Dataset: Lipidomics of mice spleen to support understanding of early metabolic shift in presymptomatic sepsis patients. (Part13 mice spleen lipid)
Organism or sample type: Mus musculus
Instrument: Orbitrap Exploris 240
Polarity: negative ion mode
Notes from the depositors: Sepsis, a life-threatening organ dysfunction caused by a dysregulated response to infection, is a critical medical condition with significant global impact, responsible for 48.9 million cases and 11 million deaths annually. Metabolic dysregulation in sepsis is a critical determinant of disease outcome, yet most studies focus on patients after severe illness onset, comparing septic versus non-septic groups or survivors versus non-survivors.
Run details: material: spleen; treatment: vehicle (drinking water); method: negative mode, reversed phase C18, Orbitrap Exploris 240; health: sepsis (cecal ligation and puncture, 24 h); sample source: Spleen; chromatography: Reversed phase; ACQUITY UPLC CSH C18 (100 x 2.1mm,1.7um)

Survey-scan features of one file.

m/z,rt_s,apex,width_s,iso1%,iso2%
1043.177,630,1.8e5,13,-,-
861.182,630,1.5e5,7,-,-
1127.175,631,1.2e6,17,-,-
789.145,631,5.6e5,9,-,-
790.145,631,4.8e5,4,62,39
1026.443,631,3.6e5,10,64,-
1071.145,631,3.1e5,14,87,50
886.475,631,2.5e5,6,-,-
1067.219,631,1.8e5,8,-,-
918.487,631,1.7e5,14,-,-
1071.215,631,1.6e5,14,-,-
225.025,631,1.3e6,10,-,-
203.087,631,7.6e5,12,-,-
1055.247,631,5.8e5,10,-,-
1167.121,631,5.3e5,17,64,41
1137.247,631,5.1e5,12,85,-
1026.393,631,4.9e5,8,96,48
1026.108,631,4.0e5,9,93,-
903.517,631,3.8e5,8,35,-
1174.152,631,3.4e5,15,-,-
1061.230,631,3.2e5,8,-,-
1060.231,631,2.8e5,7,-,-
1113.147,631,2.8e5,14,-,-
729.177,631,2.4e5,13,-,-
980.457,631,2.3e5,8,86,-
912.467,631,2.3e5,14,-,-
1148.198,631,2.1e5,15,-,-
825.500,631,1.8e5,14,-,-
911.462,631,1.7e5,14,-,-
881.522,631,1.5e5,12,-,-
421.226,631,1.5e5,10,-,-
1045.174,631,1.5e5,14,-,-
1062.167,631,1.4e5,3,-,-
964.483,632,8.6e5,12,49,-
1129.173,632,3.9e5,21,-,-
1153.130,632,3.7e5,14,93,-
1032.470,632,3.3e5,13,61,-
851.512,632,2.8e5,14,-,-
1131.118,632,2.8e5,19,-,-
804.197,632,2.6e5,9,73,-
1094.442,632,2.2e5,13,-,-
1162.428,632,1.7e5,13,-,-
1050.251,633,3.2e5,11,-,-
1151.130,633,2.9e5,8,-,-
1108.178,633,2.0e5,10,90,-
742.539,633,1.1e6,17,-,-
1054.248,633,8.5e5,11,-,-
1139.237,633,4.8e5,14,-,-
824.497,633,4.5e5,12,-,-
390.095,633,2.9e5,9,-,-
1056.246,633,2.7e5,10,-,-
744.545,633,2.5e5,14,-,-
951.143,633,2.5e5,8,95,-
1086.249,633,2.3e5,11,80,-
970.500,633,2.2e5,11,63,-
1068.222,633,1.9e5,17,-,-
226.024,633,1.8e5,7,-,-
387.113,633,1.6e5,5,-,-
256.567,633,1.5e5,8,-,-
256.317,633,1.5e5,10,-,-
299.044,634,3.6e5,8,-,-
1175.153,634,3.1e5,12,103,-
880.520,634,2.8e5,12,-,-
730.177,634,2.4e5,10,-,-
1149.127,634,1.8e5,13,-,-
850.500,635,3.2e5,12,-,-
826.497,635,2.6e5,9,-,-
743.542,635,5.8e5,15,-,-
1069.217,635,2.3e5,17,-,-
887.484,635,1.7e5,10,-,-
1132.122,635,1.6e5,13,-,-
1038.229,635,1.6e5,5,-,-
1120.135,636,6.3e5,19,58,-
1128.176,636,6.2e5,19,-,-
1165.124,636,5.4e5,17,106,-
1067.220,636,1.9e5,6,-,-
810.525,636,1.6e5,6,-,-
1100.214,637,1.2e6,18,44,-
595.101,637,1.1e6,8,60,-
1027.170,637,8.4e5,8,-,-
641.107,637,3.5e5,8,54,41
801.126,637,2.0e5,6,53,-
956.121,637,1.8e5,7,-,-
1149.197,637,1.5e5,3,-,-
1164.123,637,4.6e5,17,-,-
1112.149,638,1.7e5,7,-,-
1119.137,639,1.2e6,19,-,-
1110.107,639,9.0e5,23,50,-
1026.172,639,7.4e5,8,-,-
597.099,639,4.4e5,7,52,21
1102.115,639,1.6e5,11,-,-
922.513,639,1.5e5,10,-,-
1103.117,639,1.8e5,21,-,-
943.184,639,1.5e5,8,-,-
1143.082,640,3.1e5,26,-,-
879.128,640,2.0e5,9,49,-
840.612,640,3.6e5,12,51,18
1141.080,640,1.9e5,16,-,-
860.541,640,1.9e5,9,67,-
945.182,640,1.6e5,8,-,-
1011.200,642,2.7e5,10,-,-
1080.192,642,1.5e5,6,83,-
893.155,642,1.1e6,11,82,70
965.195,642,1.0e6,11,91,85
875.145,642,4.3e5,10,80,82
803.105,642,3.3e5,10,72,72
1146.087,643,2.3e5,27,70,-
897.153,644,2.4e5,11,-,-
584.526,644,2.1e5,11,-,-
1136.064,645,1.7e5,9,96,-
1148.093,645,1.7e5,10,66,-
1138.064,646,2.7e5,9,78,73
866.627,654,1.9e5,14,53,-
988.046,654,2.3e5,10,74,56
818.591,654,1.9e5,21,50,-
986.048,656,1.8e5,10,88,-
743.139,656,5.6e5,11,66,54
977.152,656,2.9e5,10,79,68
996.077,656,1.9e5,10,93,107
872.497,658,2.4e5,11,-,-
891.176,658,2.0e5,10,85,-
940.484,658,1.4e5,11,57,-
219.845,658,7.3e5,143,-,-
810.527,658,4.1e5,11,48,13
229.874,658,1.7e5,129,-,-
1131.131,660,2.5e5,12,107,106
856.607,661,7.0e5,13,52,-
953.122,661,5.1e5,13,79,82
493.242,662,3.5e5,43,-,-
880.501,662,2.4e5,11,-,-
1061.138,662,1.6e5,22,-,-
210.950,662,6.9e5,143,-,-
948.489,662,1.5e5,10,-,-
1085.130,662,1.5e5,14,-,-
1071.167,663,7.8e5,10,97,93
504.135,663,1.6e5,39,-,-
1062.138,664,1.6e5,21,-,-
818.531,664,3.6e5,12,49,-
1063.137,664,1.9e5,20,69,-
256.955,665,5.5e5,146,-,-
1139.154,665,3.9e5,25,-,-
842.529,665,2.4e5,12,60,-
904.503,665,1.8e5,12,46,-
1141.154,666,3.6e5,24,-,-
299.002,666,3.2e5,138,-,-
1088.159,666,2.3e5,25,91,99
221.842,666,4.8e5,147,-,-
221.025,666,4.0e5,44,8,-
346.018,667,1.8e5,30,-,-
1140.155,667,3.7e5,24,-,-
920.554,667,1.6e5,16,52,17
858.581,668,2.8e5,13,52,-
1142.155,669,2.2e5,23,61,31
984.206,669,1.5e5,11,94,61
983.205,669,1.5e5,10,-,-
205.840,671,4.7e5,109,-,-
341.049,672,2.6e5,149,14,-
1187.136,672,2.2e5,14,89,88
1208.059,673,1.6e5,11,-,-
1198.030,673,3.0e5,11,78,65
1196.031,674,1.9e5,12,107,-
882.622,677,1.8e5,19,-,-
1071.169,681,3.5e5,12,89,87
776.559,683,8.7e5,17,47,-
202.079,683,6.7e5,8,15,-
203.087,683,1.8e5,8,-,-
976.019,685,2.5e5,10,-,-
986.048,685,1.3e6,10,85,-
978.018,685,3.6e5,11,73,71
1010.128,685,2.2e5,11,91,95
862.184,685,1.8e5,11,-,-
977.152,686,1.3e6,12,83,71
996.077,686,9.0e5,11,79,102
949.157,686,3.0e5,11,77,76
1006.105,686,2.4e5,11,71,-
977.020,687,1.7e5,11,-,-
981.015,687,1.7e5,11,-,-
1002.099,687,1.6e5,9,-,-
861.184,687,2.4e5,11,-,-
863.183,687,1.6e5,11,61,27
815.178,688,2.1e5,11,75,60
753.563,693,2.1e5,13,-,-
816.612,694,1.8e5,17,-,-
840.612,695,4.3e5,14,47,16
752.559,695,4.2e5,12,-,-
893.155,697,1.4e5,13,73,-
1140.155,702,1.9e5,27,-,-
700.528,705,1.0e6,14,44,11
1139.154,705,1.9e5,27,-,-
792.554,706,7.2e5,12,52,16
778.574,707,2.5e5,15,-,-
768.554,709,1.0e6,12,47,13
1198.029,709,2.1e5,11,71,60
255.822,709,2.0e5,111,-,-
779.578,709,1.4e5,14,22,-
1028.160,712,6.1e5,21,-,-
209.834,714,1.5e5,108,-,-
1029.158,715,3.7e5,19,52,-
882.622,715,4.7e5,15,-,-
261.892,715,2.3e5,114,-,-
